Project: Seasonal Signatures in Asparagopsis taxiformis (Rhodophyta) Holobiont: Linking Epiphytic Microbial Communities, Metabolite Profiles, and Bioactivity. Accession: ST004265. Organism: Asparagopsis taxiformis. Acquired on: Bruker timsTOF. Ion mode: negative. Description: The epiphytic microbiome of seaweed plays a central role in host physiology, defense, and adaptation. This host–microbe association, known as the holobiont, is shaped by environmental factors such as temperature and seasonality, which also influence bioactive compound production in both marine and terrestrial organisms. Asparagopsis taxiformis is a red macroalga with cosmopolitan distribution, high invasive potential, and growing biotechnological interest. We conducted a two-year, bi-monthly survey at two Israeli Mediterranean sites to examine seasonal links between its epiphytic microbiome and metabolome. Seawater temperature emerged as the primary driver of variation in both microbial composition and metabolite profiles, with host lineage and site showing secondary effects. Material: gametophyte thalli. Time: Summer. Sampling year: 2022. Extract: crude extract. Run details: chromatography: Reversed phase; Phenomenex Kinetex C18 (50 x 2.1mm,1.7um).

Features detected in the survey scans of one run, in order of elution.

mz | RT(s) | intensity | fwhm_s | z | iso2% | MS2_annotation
583.317 | 454 | 5.5e3 | 7 | - | - |
449.268 | 454 | 4.8e3 | 8 | - | - |
280.829 | 455 | 6.4e3 | 8 | - | - |
409.273 | 456 | 2.3e4 | 7 | 1 | - |
452.279 | 456 | 1.5e4 | 6 | 1 | - | LPE 16:0, C21H44NO7P [M-H]-
707.252 | 456 | 5.5e3 | 7 | - | - |
569.623 | 457 | 1.4e4 | 11 | - | - |
473.284 | 458 | 1.1e4 | 6 | 1 | - |
897.336 | 461 | 6.0e3 | 7 | 1 | - |
837.315 | 461 | 5.6e3 | 7 | 1 | - |
554.347 | 463 | 2.1e4 | 6 | 1 | - |
540.332 | 463 | 5.1e3 | 6 | - | - |
409.237 | 463 | 4.0e3 | 6 | - | - |
556.327 | 463 | 4.0e3 | 6 | - | - |
513.336 | 464 | 1.6e4 | 9 | 1 | - |
768.873 | 465 | 3.9e3 | 8 | - | - |
481.310 | 472 | 6.5e3 | 9 | 1 | - |
233.155 | 472 | 4.4e3 | 6 | - | - |
423.289 | 472 | 3.9e3 | 12 | - | - |
239.202 | 473 | 1.1e4 | 7 | - | - |
517.286 | 473 | 5.2e3 | 9 | 1 | 37 |
276.800 | 476 | 9.3e3 | 34 | - | - |
451.284 | 478 | 7.2e3 | 6 | - | - |
255.233 | 479 | 6.0e4 | 15 | 1 | - |
227.202 | 482 | 2.0e5 | 7 | 1 | 2 |
449.304 | 482 | 3.9e3 | 5 | - | - |
141.017 | 486 | 3.9e3 | 11 | - | - |
491.323 | 488 | 3.8e5 | 6 | 1 | 5 |
551.344 | 488 | 3.0e5 | 6 | 1 | 7 |
537.329 | 488 | 9.2e4 | 6 | 1 | 6 |
527.300 | 488 | 3.8e4 | 6 | 1 | 29 |
513.305 | 488 | 3.3e4 | 8 | 1 | - |
443.313 | 488 | 9.1e3 | 6 | - | - |
479.290 | 488 | 8.8e3 | 7 | - | - |
253.093 | 488 | 8.1e3 | 7 | - | - |
573.326 | 488 | 7.4e3 | 8 | - | - |
535.287 | 488 | 7.2e3 | 8 | 1 | - |
573.247 | 488 | 6.8e3 | 10 | - | - |
571.251 | 488 | 6.5e3 | 7 | - | - |
619.236 | 488 | 5.1e3 | 6 | - | - |
461.331 | 489 | 4.5e3 | 8 | - | - |
437.304 | 491 | 1.4e4 | 8 | 1 | - |
525.326 | 491 | 4.2e3 | 5 | - | - |
735.283 | 495 | 2.3e4 | 6 | 1 | - |
675.262 | 495 | 1.3e4 | 6 | 1 | - |
721.267 | 495 | 6.9e3 | 6 | 1 | - |
697.244 | 495 | 5.8e3 | 6 | - | - |
711.238 | 495 | 4.6e3 | 6 | - | - |
208.908 | 495 | 4.3e3 | 9 | - | - |
205.160 | 497 | 1.7e5 | 7 | 1 | - |
517.339 | 497 | 9.4e3 | 7 | 1 | - |
577.360 | 497 | 7.3e3 | 7 | - | - |
449.331 | 499 | 7.6e3 | 5 | - | - |
527.342 | 501 | 5.2e3 | 5 | - | - |
253.218 | 502 | 1.7e5 | 6 | 1 | - |
188.939 | 502 | 5.1e3 | 32 | - | - |
459.276 | 503 | 4.9e3 | 6 | - | - |
475.347 | 507 | 4.3e4 | 6 | 1 | 8 |
281.249 | 507 | 1.2e4 | 15 | 1 | - |
465.314 | 508 | 5.2e4 | 13 | 1 | 6 |
431.689 | 508 | 4.2e3 | 5 | - | - |
303.233 | 508 | 3.9e3 | 6 | - | - |
241.218 | 511 | 1.2e5 | 7 | 1 | 2 |
342.265 | 512 | 4.6e3 | 5 | - | - |
353.306 | 513 | 2.2e4 | 7 | 1 | - |
739.233 | 513 | 1.1e4 | 7 | - | - |
679.212 | 513 | 9.4e3 | 7 | - | - |
184.864 | 513 | 4.4e3 | 56 | - | - |
715.188 | 513 | 3.8e3 | 5 | - | - |
545.199 | 515 | 6.9e3 | 7 | - | - |
531.182 | 515 | 4.4e3 | 8 | - | - |
579.339 | 516 | 1.9e4 | 6 | 1 | - |
519.318 | 516 | 1.3e4 | 6 | 1 | - |
565.324 | 516 | 8.6e3 | 6 | - | - |
501.308 | 516 | 8.6e3 | 6 | - | - |
489.363 | 520 | 4.1e3 | 5 | - | - |
484.306 | 521 | 2.8e4 | 6 | 1 | - |
763.278 | 521 | 6.3e3 | 6 | 1 | - |
477.362 | 522 | 1.6e4 | 6 | - | - |
477.305 | 522 | 8.6e3 | 5 | - | - |
279.233 | 523 | 2.3e4 | 8 | 1 | - |
306.200 | 525 | 9.9e3 | 36 | - | - |
352.322 | 527 | 1.5e4 | 6 | 1 | - | C22H42NO2-
412.343 | 527 | 9.5e3 | 7 | 1 | - |
267.233 | 529 | 3.0e4 | 9 | 1 | - |
534.303 | 529 | 1.8e4 | 6 | 1 | - |
519.354 | 529 | 1.2e4 | 7 | - | - |
355.057 | 529 | 1.2e4 | 7 | - | - |
579.375 | 529 | 1.1e4 | 7 | - | - |
351.291 | 529 | 1.1e4 | 7 | 1 | - |
356.281 | 529 | 7.2e3 | 6 | - | - |
565.359 | 529 | 6.2e3 | 6 | - | - |
479.320 | 531 | 1.1e4 | 5 | - | - |
350.307 | 531 | 4.0e3 | 17 | - | - |
427.354 | 536 | 1.3e4 | 7 | 1 | - |
491.321 | 536 | 4.3e3 | 6 | - | - |
467.232 | 536 | 3.8e3 | 69 | - | - |
439.171 | 538 | 4.8e3 | 6 | - | - |
255.233 | 539 | 1.6e6 | 6 | 1 | 2 |
585.528 | 539 | 1.9e4 | 8 | 1 | 13 |
590.446 | 539 | 7.6e3 | 6 | 1 | - |
295.226 | 539 | 5.1e3 | 6 | - | - |
323.221 | 540 | 6.8e3 | 6 | - | - |
493.336 | 542 | 9.7e3 | 5 | - | - |
381.374 | 543 | 8.4e3 | 42 | 1 | - |
505.394 | 547 | 1.5e4 | 6 | - | - |
778.937 | 550 | 1.1e4 | 15 | 1 | 31 |
331.057 | 550 | 5.9e3 | 8 | - | - |
281.249 | 551 | 1.9e5 | 9 | 1 | - |
604.462 | 551 | 1.1e4 | 7 | 1 | - |
814.913 | 551 | 8.1e3 | 17 | 1 | 70 |
563.399 | 551 | 6.0e3 | 10 | 1 | - |
240.792 | 551 | 4.7e3 | 100 | - | - |
573.230 | 553 | 1.5e4 | 10 | 1 | - |
559.214 | 553 | 1.3e4 | 10 | 1 | - |
124.924 | 553 | 1.3e4 | 37 | - | - |
242.790 | 553 | 6.0e3 | 111 | - | - |
549.185 | 553 | 5.4e3 | 9 | - | - |
295.264 | 555 | 1.5e4 | 9 | 1 | - |
590.446 | 555 | 7.8e3 | 8 | - | - |
695.311 | 557 | 2.0e4 | 6 | - | - |
681.296 | 557 | 1.3e4 | 6 | - | - |
658.278 | 559 | 2.3e4 | 16 | 1 | - |
672.293 | 559 | 1.5e4 | 18 | 1 | - |
541.835 | 559 | 4.4e3 | 15 | - | - |
269.249 | 561 | 6.6e4 | 18 | 1 | - |
782.887 | 561 | 1.9e4 | 13 | 1 | 59 |
818.863 | 561 | 1.2e4 | 13 | 1 | 101 |
574.451 | 561 | 7.3e3 | 7 | - | - |
910.798 | 561 | 4.7e3 | 14 | - | - |
822.858 | 561 | 4.2e3 | 13 | - | - |
529.422 | 563 | 1.6e4 | 9 | 1 | - |
515.406 | 563 | 1.4e4 | 9 | 1 | - |
589.443 | 563 | 4.8e3 | 9 | - | - |
516.288 | 564 | 7.2e3 | 25 | 1 | - |
186.926 | 564 | 6.8e3 | 36 | - | - |
407.266 | 566 | 8.9e4 | 61 | 1 | 10 |
686.308 | 566 | 7.5e4 | 24 | 1 | 6 |
700.324 | 566 | 3.8e4 | 24 | 1 | 6 |
577.414 | 566 | 1.6e4 | 11 | 1 | - |
126.922 | 566 | 1.1e4 | 49 | - | - |
138.940 | 566 | 8.8e3 | 12 | - | - |
640.303 | 566 | 5.1e3 | 24 | 1 | - |
140.938 | 568 | 8.0e3 | 12 | - | - |
172.911 | 569 | 4.7e4 | 54 | - | - |
453.271 | 569 | 2.7e4 | 37 | 1 | 12 |
443.242 | 569 | 2.6e4 | 52 | 1 | 43 |
467.287 | 569 | 2.4e4 | 57 | 1 | - |
553.135 | 569 | 5.0e3 | 8 | - | - |
479.374 | 571 | 1.8e4 | 5 | - | - |
572.434 | 571 | 4.0e3 | 9 | - | - |
547.404 | 573 | 1.1e4 | 9 | 1 | - |
242.176 | 575 | 1.8e5 | 11 | 1 | - | C13H24NO3-
157.123 | 575 | 9.3e4 | 15 | - | - |
591.430 | 575 | 5.7e4 | 9 | 1 | 11 |
431.280 | 575 | 1.2e4 | 6 | - | - |
555.850 | 575 | 4.5e3 | 12 | - | - |
765.482 | 577 | 1.3e5 | 7 | 1 | 14 |
575.435 | 579 | 2.1e4 | 13 | 1 | - |
239.060 | 579 | 8.8e3 | 14 | 1 | - |
780.951 | 579 | 5.0e3 | 11 | - | - |
816.927 | 579 | 4.6e3 | 9 | - | - |
158.127 | 582 | 9.3e3 | 13 | - | - |
600.466 | 582 | 6.7e3 | 7 | - | - |
295.264 | 584 | 1.3e5 | 9 | 1 | 2 |
561.419 | 584 | 2.9e4 | 9 | 1 | - |
658.277 | 586 | 3.5e4 | 11 | 1 | - |
605.445 | 586 | 1.6e4 | 9 | 1 | - |
720.294 | 586 | 7.4e3 | 13 | 1 | - |
784.897 | 588 | 5.9e3 | 11 | - | - |
328.286 | 588 | 5.6e3 | 13 | - | - |
786.898 | 588 | 4.1e3 | 11 | - | - |
575.435 | 591 | 1.0e5 | 9 | 1 | 9 |
569.865 | 593 | 5.2e3 | 15 | - | - |
473.282 | 593 | 4.6e3 | 29 | - | - |
126.905 | 595 | 1.9e6 | 84 | - | - |
188.905 | 595 | 1.3e4 | 46 | - | - |
678.604 | 595 | 1.3e4 | 41 | 1 | 16 |
834.875 | 595 | 1.0e4 | 7 | - | - |
832.879 | 595 | 9.9e3 | 7 | - | - |
796.902 | 595 | 9.7e3 | 7 | - | - |
724.609 | 595 | 7.9e3 | 43 | - | - |
798.899 | 595 | 7.6e3 | 7 | - | - |
738.625 | 595 | 5.7e3 | 37 | 1 | - |
836.873 | 595 | 4.1e3 | 7 | - | - |
693.471 | 597 | 6.7e3 | 9 | 1 | - |
904.834 | 597 | 4.0e3 | 11 | - | - |
283.264 | 599 | 4.4e5 | 7 | 1 | 2 |
793.513 | 599 | 3.2e4 | 6 | 1 | - |
613.560 | 599 | 1.0e4 | 7 | 1 | - |
198.840 | 599 | 8.1e3 | 45 | - | - |
674.957 | 599 | 4.9e3 | 13 | - | - |
676.954 | 599 | 4.5e3 | 13 | - | - |
466.341 | 601 | 7.4e3 | 7 | - | - |
658.278 | 602 | 4.6e4 | 11 | 1 | 5 |
672.293 | 602 | 2.3e4 | 11 | 1 | - |
196.843 | 602 | 1.3e4 | 41 | - | - |
480.954 | 602 | 6.4e3 | 9 | - | - |
488.257 | 602 | 4.5e3 | 11 | - | - |
612.273 | 602 | 3.8e3 | 13 | - | - |
